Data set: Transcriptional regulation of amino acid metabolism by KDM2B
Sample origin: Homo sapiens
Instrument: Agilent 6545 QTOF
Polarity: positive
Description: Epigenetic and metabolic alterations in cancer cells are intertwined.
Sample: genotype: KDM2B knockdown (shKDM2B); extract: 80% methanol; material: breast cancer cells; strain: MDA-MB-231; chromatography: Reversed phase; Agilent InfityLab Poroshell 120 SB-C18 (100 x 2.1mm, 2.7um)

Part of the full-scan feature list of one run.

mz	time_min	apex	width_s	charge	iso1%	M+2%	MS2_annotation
307.653	0.95	3.2e6	6	1	5	-
300.644	0.96	1.0e7	8	2	23	-
174.136	0.96	2.2e6	10	-	-	-
102.115	0.97	8.2e6	9	-	-	-
93.602	0.98	4.0e6	9	-	-	-
85.089	0.98	3.2e6	9	-	-	-
145.607	1.00	2.5e6	8	-	-	-
232.999	1.01	4.9e6	5	1	25	-
218.983	1.01	3.0e6	5	1	26	29
216.950	1.01	2.2e6	5	-	-	-
247.014	1.01	2.0e6	5	1	26	-
230.966	1.01	1.9e6	4	1	12	-
119.019	1.02	7.1e7	5	1	14	-
133.035	1.02	5.1e7	5	1	13	-
105.003	1.02	3.4e7	5	1	14	15
116.986	1.02	1.9e7	5	1	2	-
101.009	1.02	1.8e7	5	1	12	-
102.971	1.02	1.7e7	6	-	-	-
134.996	1.02	1.6e7	5	1	2	-
137.029	1.02	1.5e7	5	1	13	15
120.981	1.02	1.4e7	6	-	-	-
86.993	1.02	1.0e7	5	-	-	-
84.960	1.02	9.1e6	6	-	-	-
151.045	1.02	8.1e6	5	1	13	-
147.014	1.02	7.8e6	4	1	12	88
123.014	1.02	7.8e6	5	1	12	15
165.024	1.02	4.4e6	5	1	12	23
142.035	1.02	4.4e6	5	-	-	-
128.019	1.02	3.7e6	5	1	12	-
162.991	1.02	3.3e6	6	-	-	-
131.019	1.02	2.0e6	4	-	-	-
179.040	1.02	1.8e6	5	1	13	-
204.956	1.05	9.7e6	4	-	-	-
220.934	1.05	4.0e6	4	-	-	-
154.980	1.05	1.9e6	5	-	-	-
272.944	1.06	1.0e7	4	1	14	14
408.919	1.06	7.0e6	4	1	17	13
340.931	1.06	6.8e6	4	1	17	13
476.906	1.06	4.9e6	3	1	20	-
544.894	1.06	4.5e6	3	1	21	-
288.921	1.06	4.3e6	4	-	-	-
424.896	1.06	2.6e6	4	-	-	-
356.909	1.06	2.4e6	4	-	-	-
492.884	1.06	2.2e6	3	-	-	-
203.223	1.07	9.3e7	6	1	12	-	C10H26N4 [M+H]+
362.926	1.07	4.2e7	3	1	5	2
430.913	1.07	3.8e7	3	1	7	2
294.938	1.07	3.7e7	3	1	4	2
498.900	1.07	2.7e7	3	1	7	3
566.888	1.07	2.7e7	3	1	10	-
634.875	1.07	2.1e7	3	1	10	3
702.864	1.07	1.8e7	3	1	12	4
770.851	1.07	1.3e7	3	-	-	-
838.836	1.07	8.6e6	3	-	-	-
600.883	1.07	6.5e6	3	1	12	-
668.869	1.07	5.6e6	3	1	10	-
906.823	1.07	4.4e6	3	-	-	-
612.881	1.07	4.4e6	3	1	23	-
680.870	1.07	3.9e6	3	1	26	-
532.894	1.07	3.9e6	3	-	-	-
446.886	1.07	3.6e6	3	-	-	-
748.855	1.07	3.4e6	3	1	24	-
168.147	1.07	2.7e6	7	-	-	-
623.878	1.07	2.4e6	2	-	-	-
589.885	1.07	2.1e6	3	1	42	-
582.862	1.07	2.1e6	3	-	-	-
691.865	1.07	2.1e6	2	-	-	-
816.841	1.07	2.0e6	3	1	34	-
657.871	1.07	2.0e6	2	1	54	-
650.849	1.07	1.8e6	3	-	-	-
560.869	1.07	1.7e6	3	1	19	-
631.865	1.07	1.7e6	2	-	-	-
696.846	1.07	1.7e6	3	1	22	-
226.951	1.09	1.4e8	3	1	4	1
90.977	1.09	7.0e7	5	1	1	1
158.964	1.09	5.0e7	4	1	2	-
242.925	1.09	1.2e7	3	1	3	-
378.899	1.09	4.2e6	3	-	-	-
310.912	1.09	3.6e6	3	-	-	-
514.874	1.09	2.6e6	3	-	-	-
193.131	1.09	2.1e6	6	-	-	-
174.938	1.09	1.8e6	4	-	-	-
146.165	1.10	2.5e8	10	1	8	-
300.904	1.10	2.5e7	2	-	-	-
308.217	1.10	1.5e7	4	1	12	-
278.923	1.10	1.2e7	3	-	-	-
112.112	1.10	7.4e6	12	1	8	-
365.275	1.10	3.0e6	4	-	-	-
218.186	1.10	2.5e6	11	-	-	-
232.917	1.11	2.2e7	3	-	-	-
129.139	1.11	2.1e7	8	1	8	-	C7H17N2+
262.907	1.11	1.1e7	3	-	-	-
352.876	1.11	8.0e6	3	-	-	-
284.888	1.11	6.8e6	3	-	-	-
89.108	1.11	6.0e6	9	1	5	-
330.893	1.11	5.0e6	3	-	-	-
251.160	1.11	4.7e6	3	1	9	-	C10H23N2O5+
420.863	1.11	4.0e6	2	-	-	-
120.966	1.11	3.5e6	3	-	-	-
210.935	1.11	3.2e6	3	-	-	-
248.890	1.11	2.2e6	3	-	-	-
404.846	1.11	2.2e6	2	-	-	-
186.911	1.11	1.8e6	3	-	-	-
164.930	1.12	7.9e7	3	-	-	-
142.948	1.12	7.4e7	3	-	-	-
216.922	1.12	2.9e7	3	-	-	-
222.888	1.12	1.8e7	3	-	-	-
290.876	1.12	1.2e7	3	-	-	-
218.920	1.12	9.3e6	3	-	-	-
268.894	1.12	9.1e6	3	-	-	-
180.904	1.12	8.1e6	4	-	-	-
342.847	1.12	7.1e6	3	-	-	-
224.885	1.12	5.7e6	3	-	-	-
348.834	1.12	5.1e6	2	-	-	-
320.865	1.12	4.7e6	3	-	-	-
276.878	1.12	4.1e6	2	-	-	-
292.873	1.12	3.3e6	3	-	-	-
406.793	1.12	3.2e6	2	-	-	-
350.831	1.12	3.0e6	3	-	-	-
408.790	1.12	2.8e6	2	-	-	-
84.081	1.12	2.0e6	6	-	-	-
482.742	1.12	1.7e6	2	-	-	-
280.847	1.13	1.3e7	7	-	-	-
282.844	1.13	8.0e6	7	-	-	-
340.803	1.13	5.6e6	7	-	-	-
338.805	1.13	5.6e6	7	-	-	-
238.862	1.13	2.2e6	7	-	-	-
296.821	1.13	2.2e6	7	-	-	-
272.794	1.18	5.8e6	5	-	-	-
330.752	1.18	3.9e6	5	-	-	-
112.896	1.18	3.1e6	4	-	-	-
212.839	1.18	2.8e6	5	-	-	-
390.709	1.18	2.8e6	5	-	-	-
514.677	1.18	2.8e6	6	-	-	-
556.641	1.18	2.4e6	3	-	-	-
492.648	1.18	2.4e6	5	-	-	-
448.668	1.18	2.0e6	5	-	-	-
446.670	1.18	2.0e6	5	-	-	-
616.598	1.18	1.9e6	3	-	-	-
516.675	1.18	1.8e6	5	-	-	-
572.637	1.18	1.8e6	6	-	-	-
80.948	1.19	7.1e7	6	-	-	-
206.055	1.19	6.7e7	3	1	5	-
256.820	1.19	3.1e7	5	-	-	-
82.945	1.19	3.0e7	6	-	-	-
206.894	1.19	2.9e7	3	1	1	62
138.906	1.19	2.9e7	5	-	-	-
254.824	1.19	2.3e7	5	-	-	-
196.865	1.19	2.0e7	5	-	-	-
140.903	1.19	1.9e7	5	-	-	-
198.862	1.19	1.9e7	5	-	-	-
264.852	1.19	1.8e7	3	-	-	-
266.849	1.19	1.8e7	3	-	-	-
96.922	1.19	1.7e7	5	-	-	-
314.778	1.19	1.4e7	5	-	-	-
258.817	1.19	1.4e7	4	-	-	-
324.807	1.19	1.2e7	3	-	-	-
322.811	1.19	9.7e6	3	-	-	-
316.776	1.19	9.5e6	4	-	-	-
382.766	1.19	9.1e6	3	-	-	-
148.935	1.19	9.1e6	3	-	-	-
312.782	1.19	9.0e6	5	-	-	-
218.919	1.19	6.6e6	3	-	-	-
200.859	1.19	6.1e6	4	-	-	-
384.764	1.19	6.0e6	3	-	-	-
440.725	1.19	5.9e6	3	-	-	-
380.768	1.19	5.6e6	3	-	-	-
326.804	1.19	5.4e6	3	-	-	-
98.919	1.19	5.3e6	4	-	-	-
442.722	1.19	4.8e6	3	-	-	-
270.797	1.19	4.7e6	5	-	-	-
332.839	1.19	4.5e6	5	-	-	-
274.042	1.19	4.3e6	2	-	-	-
392.795	1.19	4.2e6	2	-	-	-
334.836	1.19	4.2e6	3	-	-	-
456.720	1.19	4.2e6	6	-	-	-
398.760	1.19	4.0e6	6	-	-	-
228.036	1.19	3.7e6	2	-	-	-
500.681	1.19	3.5e6	3	-	-	-
498.684	1.19	3.5e6	3	-	-	-
214.835	1.19	3.3e6	5	-	-	-
438.728	1.19	3.3e6	3	-	-	-
450.753	1.19	3.3e6	2	-	-	-
210.887	1.19	3.2e6	3	-	-	-
396.764	1.19	3.1e6	6	-	-	-
388.711	1.19	3.0e6	5	-	-	-
150.932	1.19	2.9e6	3	-	-	-
458.717	1.19	2.8e6	5	-	-	-
232.896	1.19	2.7e6	3	-	-	-
454.722	1.19	2.7e6	6	-	-	-
558.640	1.19	2.6e6	3	-	-	-
508.712	1.19	2.2e6	3	-	-	-
328.756	1.19	2.2e6	5	-	-	-
394.792	1.19	2.1e6	2	-	-	-
452.751	1.19	2.0e6	4	-	-	-
444.719	1.19	2.0e6	3	-	-	-
502.677	1.19	2.0e6	3	-	-	-
154.880	1.19	1.8e6	5	-	-	-
560.636	1.19	1.8e6	3	-	-	-
574.635	1.19	1.7e6	5	-	-	-
188.176	1.20	2.9e7	4	1	9	-
280.091	1.20	1.4e7	5	1	8	-
219.026	1.20	1.4e7	4	1	7	8
372.737	1.20	9.7e6	5	-	-	-
374.735	1.20	7.4e6	5	-	-	-
430.696	1.20	5.8e6	5	-	-	-
432.693	1.20	5.7e6	5	-	-	-
264.013	1.20	5.2e6	4	-	-	-
370.740	1.20	5.0e6	5	-	-	-
490.652	1.20	4.3e6	5	-	-	-
488.654	1.20	3.3e6	5	-	-	-
222.029	1.20	3.2e6	3	-	-	-
112.037	1.20	2.9e6	3	-	-	-
428.699	1.20	2.8e6	5	-	-	-
548.611	1.20	2.7e6	5	-	-	-
285.995	1.20	2.4e6	4	-	-	-
546.613	1.20	2.0e6	5	-	-	-
550.607	1.20	1.9e6	5	-	-	-
606.570	1.20	1.9e6	4	-	-	-
266.011	1.20	1.7e6	4	-	-	-
169.058	1.21	3.6e7	4	-	-	-	C5H10N2O3 [M+Na]+
175.119	1.21	1.2e7	3	1	7	-	Arginine, C6H14N4O2 [M+H]+
191.040	1.21	1.2e7	5	-	-	-
260.862	1.21	5.6e6	8	-	-	-
318.820	1.21	5.0e6	7	-	-	-
271.964	1.21	4.0e6	3	-	-	-
248.998	1.21	3.5e6	4	-	-	-
306.957	1.21	2.3e6	3	-	-	-
376.927	1.21	2.2e6	4	-	-	-
156.076	1.21	1.8e6	3	-	-	-
184.073	1.22	1.6e8	3	-	-	-
104.107	1.22	1.3e8	3	1	6	-
203.052	1.22	1.1e8	7	1	7	-
147.076	1.22	9.6e7	3	-	-	-	C5H10N2O3 [M+H]+
130.050	1.22	4.1e7	4	-	-	-
258.109	1.22	3.4e7	4	1	8	-	C8H21NO6P+
90.055	1.22	8.7e6	7	-	-	-
143.988	1.22	7.7e6	5	-	-	-
142.047	1.22	6.2e6	5	-	-	-
261.011	1.22	5.5e6	6	-	-	-
318.969	1.22	4.0e6	5	-	-	-
164.029	1.22	3.5e6	5	-	-	-
249.982	1.22	3.1e6	5	-	-	-
214.006	1.22	2.9e6	5	-	-	-
320.966	1.22	2.5e6	5	1	30	-
145.985	1.22	2.4e6	3	-	-	-
310.998	1.22	2.2e6	4	-	-	-
378.925	1.22	2.0e6	3	-	-	-
152.032	1.22	1.9e6	5	-	-	-
263.008	1.22	1.9e6	6	-	-	-
342.847	1.22	1.8e6	7	-	-	-
120.066	1.23	1.4e7	5	-	-	-
192.024	1.23	1.1e7	6	1	6	-
320.864	1.23	4.7e6	7	-	-	-
126.022	1.23	3.9e6	4	-	-	-	C2H7NO3S [M+H]+
333.964	1.23	3.1e6	5	-	-	-
140.037	1.23	2.7e6	5	-	-	-
289.017	1.23	1.7e6	5	-	-	-
98.984	1.24	1.3e8	5	-	-	-
137.071	1.24	1.1e8	4	1	8	-
162.112	1.24	8.3e7	4	1	8	-	C7H16NO3+
148.060	1.24	6.6e7	5	1	5	1
170.042	1.24	2.3e7	5	1	6	1
120.966	1.24	2.2e7	7	-	-	-
323.010	1.24	9.8e6	5	1	7	2
290.000	1.24	4.8e6	5	1	5	-
102.055	1.24	4.8e6	20	-	-	-
383.115	1.24	4.6e6	5	1	13	-
311.982	1.24	4.6e6	5	1	6	-
131.010	1.24	3.4e6	3	-	-	-
380.969	1.24	2.7e6	6	-	-	-
326.013	1.24	2.3e6	5	-	-	-
304.031	1.24	2.0e6	4	-	-	-
431.941	1.24	1.9e6	5	-	-	-
118.086	1.25	2.2e7	5	1	6	-
262.907	1.25	1.4e7	6	-	-	-
309.128	1.25	7.1e6	6	-	-	-
227.125	1.25	6.5e6	3	-	-	-	C8H15N6O2+
240.924	1.25	5.1e6	5	-	-	-
382.865	1.25	4.7e6	5	-	-	-
260.197	1.25	2.9e6	4	1	14	-
360.882	1.25	2.1e6	5	-	-	-
409.959	1.25	2.0e6	4	-	-	-
114.066	1.27	3.0e7	3	-	-	-	C4H8N3O+
265.111	1.27	2.0e7	5	1	13	4
198.097	1.27	5.5e6	6	-	-	-
245.135	1.27	2.8e6	3	-	-	-	C8H17N6O3+
136.048	1.27	2.2e6	5	-	-	-
331.110	1.27	1.8e6	6	-	-	-
159.113	1.27	1.8e6	227	-	-	-
180.086	1.27	1.7e6	13	-	-	-
171.149	1.28	6.3e6	36	1	11	-
175.089	1.28	3.3e6	9	-	-	-
249.155	1.28	2.5e6	3	-	-	-
122.071	1.28	1.8e6	4	-	-	-
154.058	1.29	5.3e6	5	1	4	-
129.066	1.29	4.5e6	5	-	-	-
132.077	1.30	4.2e8	5	1	5	-	C4H10N3O2+
146.117	1.30	1.5e7	3	-	-	-
263.145	1.30	1.0e7	4	1	9	-
310.113	1.31	3.6e6	7	-	-	-
116.071	1.32	5.0e8	5	1	5	-
179.048	1.33	8.9e6	3	-	-	-	Cys-gly, C5H10N2O3S [M+H]+
244.079	1.33	3.3e6	5	-	-	-
231.134	1.33	2.2e6	4	1	14	-
138.052	1.34	1.6e7	5	1	6	-
201.030	1.34	3.1e6	3	-	-	-
162.076	1.34	2.6e6	3	-	-	-
185.042	1.34	2.1e6	5	-	-	-
160.034	1.34	1.9e6	5	-	-	-
276.118	1.34	1.9e6	5	1	16	-	C10H18N3O6+
674.034	1.36	3.1e6	5	1	19	6
652.052	1.37	4.8e6	5	1	19	5
630.069	1.37	4.0e6	7	1	20	5
335.094	1.37	3.9e6	5	1	12	-
90.977	1.37	2.1e6	5	-	-	-
134.027	1.38	4.3e6	3	-	-	-
406.131	1.39	1.8e6	5	1	16	-
296.046	1.40	5.1e6	3	1	8	33
568.183	1.40	3.2e6	4	1	22	6
419.315	1.40	2.5e6	30	-	-	-
450.018	1.41	1.8e7	4	1	10	2	Adenosine 5'-diphosphate, C10H15N5O10P2 [M+Na]+
193.064	1.41	1.1e7	3	-	-	-
145.049	1.41	7.6e6	20	-	-	-	C6H9O4+
472.000	1.41	5.8e6	4	1	11	3
277.102	1.41	5.5e6	4	-	-	-
324.059	1.41	4.9e6	3	-	-	-
127.039	1.41	2.9e6	24	-	-	-
346.040	1.41	2.0e6	3	-	-	-
255.097	1.41	1.8e6	3	1	11	-
428.036	1.42	2.9e7	4	1	11	2
131.118	1.42	1.8e7	3	-	-	-	C6H14N2O [M+H]+
118.086	1.42	1.7e7	3	-	-	-
577.966	1.42	9.3e6	4	1	12	3
549.972	1.42	5.1e6	4	1	13	-
278.123	1.42	4.8e6	3	1	11	-
146.081	1.42	4.1e6	27	-	-	-	C6H12NO3+
128.070	1.42	4.0e6	4	-	-	-	C6H10NO2+
185.128	1.42	3.6e6	3	2	17	-
114.091	1.42	3.4e6	3	-	-	-
101.060	1.42	3.1e6	3	-	-	-
194.048	1.42	2.5e6	3	-	-	-	C6H12NO4S+
229.118	1.42	2.4e6	3	1	12	-
100.076	1.42	2.3e6	3	-	-	-
369.249	1.42	2.2e6	4	1	18	-
198.089	1.42	2.0e6	3	-	-	-
192.032	1.44	1.0e7	6	-	-	-
444.030	1.44	2.8e6	6	1	11	2
466.013	1.44	2.3e6	6	1	12	-
157.011	1.45	2.1e7	3	1	5	-
160.133	1.45	5.9e6	4	1	8	-	C8H18NO2+
167.092	1.45	3.9e6	3	1	8	-
205.118	1.45	3.2e6	3	-	-	-
242.641	1.45	3.0e6	5	2	28	-
178.992	1.46	7.2e6	4	-	-	-
141.066	1.46	2.9e6	3	-	-	-
347.024	1.46	2.4e6	5	1	12	-
325.042	1.46	2.4e6	4	1	12	-
170.042	1.48	8.1e6	3	-	-	-
148.060	1.48	6.5e6	5	1	5	-
214.014	1.48	2.9e6	5	-	-	-
162.076	1.52	1.3e7	3	-	-	-	Glutamic acid gamma methyl ester, C6H11NO4 [M+H]+
361.182	1.52	1.9e6	4	1	14	-	C13H25N6O6+
204.123	1.53	6.7e7	4	1	10	-	C9H18NO4+
140.068	1.53	1.6e7	4	1	5	-
233.113	1.53	2.7e6	4	1	8	-
529.984	1.53	2.3e6	13	1	12	4
118.086	1.54	4.5e8	4	1	5	-
170.096	1.54	3.1e6	17	-	-	-
203.139	1.55	2.0e6	3	-	-	-
348.070	1.56	3.3e7	4	1	10	2
370.051	1.56	8.5e6	5	1	11	2	adenosine 5'-monophosphate, C10H14N5O7P [M+Na]+
219.133	1.56	2.1e6	4	1	11	-
392.034	1.56	2.0e6	5	1	14	-
189.087	1.60	6.1e6	4	1	8	-
136.062	1.60	5.7e6	5	-	-	-
211.068	1.60	3.9e6	4	1	8	-	C7H12N2O4 [M+Na]+
508.002	1.60	2.2e6	14	1	11	-
134.117	1.61	2.6e6	3	-	-	-
139.050	1.61	2.6e6	3	-	-	-	Urocanic acid, C6H6N2O2 [M+H]+
364.065	1.61	2.4e6	3	1	12	-
112.051	1.61	1.8e6	4	-	-	-
352.054	1.62	4.2e6	3	-	-	-
168.065	1.62	3.0e6	3	-	-	-	C8H10NO3+
330.073	1.63	3.5e7	7	1	10	4
346.046	1.63	2.1e6	6	-	-	-
637.156	1.64	9.7e6	7	1	25	10
308.091	1.65	1.1e9	5	1	11	4
615.173	1.65	7.3e7	5	1	24	9
290.080	1.65	9.3e6	6	1	11	4
922.260	1.65	4.8e6	4	1	42	22
179.048	1.65	4.7e6	5	-	-	-
276.118	1.65	4.0e6	4	1	10	-	C10H18N3O6+
338.101	1.65	3.5e6	8	1	15	-
306.130	1.65	3.4e6	5	-	-	-
340.080	1.65	2.9e6	6	1	12	-
233.059	1.65	2.2e6	5	-	-	-	C8H13N2O4S+
324.086	1.65	1.8e6	5	-	-	-
102.128	1.66	4.9e7	5	1	6	-
664.116	1.66	3.5e7	5	1	22	7
